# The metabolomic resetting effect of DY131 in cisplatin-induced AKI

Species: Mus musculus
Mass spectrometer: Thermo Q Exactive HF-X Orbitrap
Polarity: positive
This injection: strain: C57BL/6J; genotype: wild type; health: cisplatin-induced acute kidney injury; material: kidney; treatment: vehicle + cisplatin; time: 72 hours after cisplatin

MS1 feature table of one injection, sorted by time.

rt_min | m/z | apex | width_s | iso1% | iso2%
10.93 | 208.2 | 1.8e5 | 7 | - | -
10.93 | 170.1 | 3.5e4 | 7 | - | -
10.93 | 247.1 | 2.1e4 | 6 | - | -
10.93 | 296.2 | 5.0e3 | 9 | - | -
10.93 | 72.1 | 4.3e3 | 10 | - | -
10.93 | 352.3 | 3.5e3 | 11 | - | -
10.95 | 239.1 | 1.5e4 | 6 | - | -
10.95 | 433.3 | 5.7e3 | 16 | - | -
10.95 | 361.1 | 5.1e3 | 6 | - | -
10.97 | 160.9 | 1.9e4 | 12 | - | -
10.98 | 320.1 | 6.5e3 | 9 | - | -
11.00 | 208.2 | 2.1e5 | 8 | - | -
11.00 | 256.3 | 4.9e4 | 8 | - | -
11.00 | 198.1 | 1.1e4 | 19 | - | -
11.00 | 291.1 | 7.7e3 | 32 | - | -
11.00 | 250.2 | 7.3e3 | 14 | - | -
11.02 | 212.2 | 1.2e5 | 12 | 15 | -
11.02 | 222.1 | 2.6e4 | 9 | - | -
11.02 | 224.9 | 1.1e4 | 21 | - | -
11.02 | 260.2 | 7.7e3 | 13 | - | -
11.02 | 612.2 | 5.5e3 | 24 | - | -
11.03 | 104.1 | 2.6e5 | 10 | - | -
11.03 | 187.1 | 5.7e4 | 27 | - | -
11.03 | 161.1 | 1.1e4 | 26 | - | -
11.05 | 141.1 | 3.9e4 | 28 | - | -
11.05 | 163.1 | 2.0e4 | 29 | - | -
11.05 | 224.2 | 2.0e4 | 10 | - | -
11.05 | 186.1 | 1.1e4 | 17 | - | -
11.08 | 85.1 | 2.4e4 | 10 | - | -
11.10 | 226.2 | 1.4e5 | 12 | - | -
11.10 | 182.1 | 3.7e4 | 36 | - | -
11.10 | 610.2 | 1.3e4 | 53 | - | -
11.10 | 368.2 | 9.8e3 | 10 | - | -
11.10 | 338.1 | 9.7e3 | 35 | - | -
11.10 | 72.1 | 8.3e3 | 19 | - | -
11.10 | 686.2 | 5.9e3 | 21 | - | -
11.11 | 258.1 | 4.1e4 | 26 | - | -
11.11 | 251.0 | 1.8e4 | 42 | - | -
11.11 | 203.0 | 1.0e4 | 35 | - | -
11.11 | 417.2 | 7.5e3 | 13 | - | -
